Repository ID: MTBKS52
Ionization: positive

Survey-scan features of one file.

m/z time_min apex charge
169.978 8.09 2.3e1 -
154.997 8.11 2.8e1 -
165.987 8.11 8.1e0 -
199.997 8.12 1.0e1 -
149.029 8.13 1.1e1 -
115.968 8.14 1.7e1 -
243.889 8.16 6.1e0 -
153.990 8.17 7.1e0 -
184.985 8.18 1.8e1 -
111.519 8.18 1.8e1 -
114.978 8.19 1.2e1 -
159.965 8.22 1.6e1 -
115.969 8.23 1.9e1 -
171.998 8.23 1.3e1 -
147.964 8.24 8.1e0 -
143.959 8.25 2.0e1 -
130.007 8.26 1.0e1 -
228.200 8.28 2.8e1 -
112.961 8.29 2.0e1 -
158.006 8.30 1.5e1 -
171.995 8.30 1.1e1 -
199.997 8.30 1.2e1 -
143.967 8.30 1.1e1 -
117.938 8.30 9.1e0 -
243.890 8.31 9.8e0 -
149.955 8.31 8.1e0 -
184.989 8.33 2.3e1 -
100.510 8.34 2.0e1 -
114.971 8.34 1.0e1 -
102.094 8.34 8.1e0 -
149.131 8.34 7.1e0 -
112.519 8.36 1.1e1 -
125.976 8.36 8.8e0 -
228.201 8.36 2.2e1 -
100.019 8.36 6.1e0 -
112.515 8.37 1.4e1 -
159.966 8.38 1.6e1 -
117.960 8.38 1.4e1 -
467.272 8.38 1.1e1 -
100.510 8.39 1.9e1 -
115.968 8.40 2.0e1 -
102.012 8.41 7.1e0 -
102.096 8.41 7.0e0 -
130.007 8.42 1.1e1 -
1461.499 8.42 6.1e0 -
154.996 8.43 2.1e1 -
143.962 8.44 1.4e1 -
171.992 8.45 1.7e1 -
312.063 8.47 6.1e0 -
145.933 8.48 1.2e1 -
113.016 8.48 1.0e1 -
130.011 8.49 9.1e0 -
131.976 8.51 7.1e0 -
140.991 8.52 1.8e1 -
223.987 8.52 7.1e0 -
112.962 8.53 1.5e1 -
139.986 8.54 2.3e1 -
171.994 8.55 2.0e1 -
112.520 8.55 1.2e1 -
153.988 8.55 9.1e0 -
131.967 8.55 6.1e0 -
111.522 8.56 1.9e1 -
153.011 8.58 7.4e0 -
169.979 8.58 2.4e1 -
184.985 8.58 2.3e1 -
182.985 8.58 2.3e1 -
153.983 8.60 9.1e0 -
258.893 8.62 1.4e1 -
112.517 8.63 1.3e1 -
113.012 8.63 8.1e0 -
241.888 8.64 2.2e1 -
110.019 8.66 3.6e1 -
165.984 8.66 8.1e0 -
113.016 8.67 9.1e0 -
111.982 8.69 3.2e1 -
139.990 8.69 2.3e1 -
126.958 8.69 7.1e0 -
142.977 8.70 8.7e0 -
199.994 8.70 8.1e0 -
159.967 8.73 1.2e1 -
115.965 8.74 2.4e1 -
111.985 8.75 2.5e1 -
100.510 8.75 2.5e1 -
112.963 8.75 1.8e1 -
258.898 8.75 1.4e1 -
114.967 8.75 1.1e1 -
102.090 8.76 1.0e1 -
112.515 8.77 1.1e1 -
129.959 8.77 6.4e0 -
111.987 8.80 2.1e1 -
158.007 8.83 1.5e1 -
149.952 8.84 1.1e1 -
169.981 8.85 2.0e1 -
156.982 8.85 1.4e1 -
241.889 8.86 2.5e1 -
111.985 8.86 2.5e1 -
258.891 8.86 1.6e1 -
153.985 8.87 1.0e1 -
142.992 8.87 9.0e0 -
117.962 8.87 7.1e0 -
111.519 8.88 2.1e1 -
110.521 8.88 7.1e0 -
242.895 8.89 7.1e0 -
184.985 8.91 2.3e1 -
114.975 8.93 1.0e1 -
100.508 8.94 2.4e1 -
144.982 8.94 6.1e0 -
153.981 8.95 1.0e1 -
184.990 8.96 2.1e1 -
236.945 8.96 8.1e0 -
139.987 8.96 2.6e1 -
182.986 8.97 1.9e1 -
112.963 8.97 1.4e1 -
156.983 8.98 1.9e1 -
157.998 8.98 1.5e1 -
112.517 8.99 1.1e1 -
114.971 8.99 9.1e0 -
115.965 9.00 2.2e1 -
417.239 9.00 1.1e1 -
419.230 9.02 3.0e1 -
826.276 9.02 1.2e1 -
487.102 9.02 2.6e1 -
281.102 9.02 2.4e1 -
121.066 9.03 5.3e1 -
404.211 9.03 5.1e1 -
369.169 9.03 2.1e1 -
154.993 9.04 2.3e1 -
140.957 9.04 6.1e0 -
486.099 9.05 4.1e1 -
303.890 9.05 8.1e0 -
165.990 9.06 1.1e1 -
147.069 9.07 1.4e1 -
366.049 9.07 1.4e1 -
143.959 9.12 1.6e1 -
337.282 9.12 9.1e0 -
149.029 9.12 7.3e0 -
486.095 9.13 3.2e1 -
147.065 9.14 8.1e0 -
142.959 9.14 6.1e0 -
201.004 9.15 8.1e0 -
110.021 9.16 3.4e1 -
130.006 9.16 7.1e0 -
184.991 9.17 2.3e1 -
100.511 9.18 2.3e1 -
112.956 9.18 7.2e0 -
410.164 9.18 1.7e1 -
165.986 9.18 1.2e1 -
106.069 9.18 7.1e0 -
417.249 9.19 8.6e0 -
242.890 9.20 9.1e0 -
130.013 9.20 8.1e0 -
258.885 9.21 1.4e1 -
389.181 9.22 2.0e1 -
102.095 9.22 9.1e0 -
474.249 9.24 5.1e1 -
486.112 9.26 1.9e1 -
187.967 9.27 8.8e0 -
432.238 9.28 4.9e1 -
288.292 9.29 1.0e1 -
126.965 9.29 9.1e0 -
140.994 9.29 1.2e1 -
176.979 9.29 7.1e0 -
304.901 9.30 8.1e0 -
112.518 9.31 1.4e1 -
182.984 9.32 2.5e1 -
100.509 9.32 2.2e1 -
243.882 9.32 9.1e0 -
111.980 9.35 1.9e1 -
101.507 9.37 9.1e0 -
110.018 9.40 3.4e1 -
100.508 9.40 2.3e1 -
111.519 9.41 1.5e1 -
142.979 9.41 1.1e1 -
387.178 9.41 9.4e0 -
156.990 9.42 1.5e1 -
141.000 9.42 8.7e0 -
139.991 9.43 3.3e1 -
156.973 9.43 1.4e1 -
182.980 9.44 2.8e1 -
130.005 9.44 7.1e0 -
169.980 9.45 2.2e1 -
293.209 9.45 1.0e1 -
204.974 9.46 7.1e0 -
113.016 9.47 1.3e1 -
201.003 9.47 7.1e0 -
158.000 9.50 1.3e1 -
176.976 9.50 7.1e0 -
184.991 9.51 2.2e1 -
112.516 9.52 1.3e1 -
149.957 9.52 9.1e0 -
144.989 9.52 7.1e0 -
139.988 9.54 2.9e1 -
140.995 9.55 1.7e1 -
275.196 9.55 1.6e1 -
111.984 9.56 2.4e1 -
169.981 9.56 2.1e1 -
391.272 9.56 6.1e0 -
165.988 9.57 9.7e0 -
223.989 9.59 7.1e0 -
145.940 9.60 1.6e1 -
201.007 9.60 1.2e1 -
100.011 9.60 9.8e0 -
184.986 9.61 2.8e1 -
154.990 9.62 2.4e1 -
111.519 9.62 1.6e1 -
143.955 9.62 1.6e1 -
141.001 9.62 1.3e1 -
144.976 9.62 9.4e0 -
333.216 9.62 7.5e0 -
113.014 9.63 1.0e1 -
236.940 9.63 6.1e0 -
131.972 9.63 6.1e0 -
102.100 9.65 6.2e0 -
169.983 9.67 2.0e1 -
159.966 9.67 1.4e1 -
199.991 9.67 9.3e0 -
147.970 9.67 7.1e0 -
101.506 9.67 6.5e0 -
142.988 9.68 9.1e0 -
112.520 9.69 1.4e1 -
112.963 9.71 1.4e1 -
143.961 9.72 2.8e1 -
153.984 9.72 1.0e1 -
276.200 9.73 7.1e0 -
223.987 9.74 8.1e0 -
139.988 9.76 2.5e1 -
169.978 9.76 1.7e1 -
183.079 9.77 1.7e1 -
293.210 9.77 1.0e1 -
172.009 9.77 7.3e0 -
102.095 9.78 6.1e0 -
200.001 9.78 1.0e1 -
115.967 9.79 2.8e1 1
140.997 9.79 1.7e1 -
145.934 9.80 1.6e1 -
165.987 9.80 1.2e1 -
100.016 9.80 7.1e0 -
303.892 9.83 1.2e1 -
241.887 9.84 2.8e1 -
241.892 9.85 2.7e1 -
113.018 9.85 1.4e1 -
128.956 9.86 5.0e1 -
112.959 9.86 1.1e1 -
115.963 9.87 1.7e1 -
110.020 9.88 3.8e1 -
182.982 9.88 3.3e1 -
158.001 9.89 1.4e1 -
201.008 9.89 1.1e1 -
130.014 9.91 9.1e0 -
245.871 9.91 6.1e0 -
100.009 9.92 7.1e0 -
201.013 9.93 9.1e0 -
128.953 9.94 4.6e1 -
112.964 9.94 2.0e1 -
182.972 9.94 1.8e1 -
146.948 9.94 6.1e0 -
158.005 9.97 1.3e1 -
154.999 9.98 1.8e1 -
111.984 9.99 2.4e1 -
169.979 9.99 1.5e1 -
201.003 9.99 1.2e1 -
112.518 9.99 1.1e1 -
110.518 9.99 7.1e0 -
184.985 10.00 3.0e1 -
153.988 10.00 8.1e0 -
101.068 10.00 7.1e0 -
415.219 10.00 5.1e1 -
303.889 10.00 1.2e1 -
129.958 10.00 9.1e0 -
154.992 10.03 2.4e1 -
182.987 10.03 1.9e1 -
165.985 10.04 1.6e1 -
155.981 10.04 7.1e0 -
139.990 10.05 3.1e1 -
112.961 10.05 1.4e1 -
156.977 10.06 1.8e1 -
100.013 10.06 1.5e1 -
113.011 10.06 9.1e0 -
254.911 10.07 6.1e0 -
115.967 10.08 2.5e1 -
117.966 10.08 1.0e1 -
111.521 10.09 2.3e1 -
141.000 10.09 1.5e1 -
135.116 10.09 7.1e0 -
143.962 10.10 2.0e1 -
337.245 10.11 2.4e1 -
128.955 10.11 4.9e1 -
416.211 10.11 1.2e1 -
100.508 10.12 2.2e1 -
102.030 10.12 6.1e0 -
158.001 10.13 1.5e1 -
1032.543 10.14 1.6e1 -
114.970 10.14 9.1e0 -
261.229 10.15 3.5e1 -
184.991 10.15 3.2e1 -
732.282 10.15 2.7e1 -
145.924 10.15 7.5e0 -
171.997 10.16 2.0e1 -
569.236 10.16 2.0e1 -
446.259 10.16 1.7e1 -
112.952 10.16 1.0e1 -
366.148 10.17 5.3e1 -
460.267 10.17 1.4e1 -
365.653 10.17 1.2e1 -
572.268 10.17 7.1e0 -
144.990 10.17 6.2e0 -
677.386 10.17 4.3e1 -
571.240 10.17 2.1e1 -
702.326 10.17 7.1e0 -
660.365 10.18 4.5e1 -
705.332 10.18 3.9e1 -
367.648 10.18 3.7e1 -
111.524 10.19 2.1e1 -
368.649 10.19 1.9e1 -
704.836 10.19 1.7e1 -
728.303 10.19 1.2e1 -
285.122 10.19 1.0e1 -
731.796 10.19 7.1e0 -
241.889 10.20 3.1e1 -
382.265 10.20 9.5e0 -
812.216 10.20 7.1e0 -
368.152 10.21 4.1e1 -
159.968 10.22 1.3e1 -
415.221 10.22 3.4e1 -
243.215 10.22 1.5e1 -
236.952 10.22 8.1e0 -
814.210 10.22 7.1e0 -
366.154 10.23 4.1e1 -
151.102 10.23 1.2e1 -
112.519 10.23 1.1e1 -
130.008 10.23 7.1e0 -
346.302 10.25 1.9e1 -
391.319 10.25 1.9e1 -
381.265 10.26 4.5e1 -
515.317 10.26 2.3e1 -
376.316 10.26 2.1e1 -
201.009 10.26 7.1e0 -
660.380 10.27 2.9e1 -
404.339 10.27 2.2e1 -
446.259 10.27 1.4e1 -
135.122 10.27 1.4e1 -
113.019 10.27 1.3e1 -
354.282 10.28 4.7e1 -
117.962 10.28 1.2e1 -
115.967 10.28 2.4e1 -
335.261 10.29 5.3e1 -
111.985 10.30 1.9e1 -
191.185 10.30 1.2e1 -
117.934 10.30 8.1e0 -
139.991 10.31 3.7e1 -
695.400 10.31 2.0e1 -
171.993 10.31 1.4e1 -
366.658 10.33 1.6e1 -
1033.541 10.33 1.3e1 -
169.983 10.33 1.5e1 -
412.204 10.33 1.0e1 -
111.521 10.35 2.5e1 -
140.996 10.35 2.1e1 -
110.521 10.35 9.1e0 -
407.187 10.36 7.1e0 -
130.014 10.36 7.1e0 -
477.286 10.38 2.7e1 -
346.296 10.38 1.4e1 -
434.339 10.39 1.0e1 -
187.965 10.39 6.9e0 -
184.986 10.40 2.4e1 -
406.181 10.41 8.1e0 -
303.884 10.41 8.1e0 -
726.277 10.41 7.1e0 -
241.890 10.42 2.7e1 -
100.011 10.42 1.3e1 -
368.152 10.43 5.3e1 -
516.315 10.43 1.8e1 -
113.017 10.43 1.4e1 -
577.272 10.43 1.3e1 -
112.520 10.43 1.2e1 -
370.156 10.43 7.1e0 -
731.799 10.44 1.3e1 -
758.236 10.44 9.0e0 -
515.325 10.44 3.8e1 -
309.212 10.44 1.9e1 -
286.127 10.44 1.9e1 -
341.271 10.44 1.1e1 -
392.597 10.44 8.1e0 -
453.245 10.44 7.1e0 -
130.010 10.44 7.1e0 -
704.329 10.45 5.3e1 2
705.831 10.45 4.9e1 -
660.380 10.45 3.4e1 -
733.282 10.45 3.0e1 -
368.653 10.45 2.2e1 -
795.214 10.45 1.2e1 -
780.295 10.45 6.1e0 -
498.317 10.46 2.9e1 -
696.410 10.46 2.5e1 -
171.996 10.46 1.1e1 -
1045.012 10.46 8.1e0 -
367.647 10.47 3.6e1 -
368.648 10.47 2.1e1 -
595.303 10.47 1.8e1 -
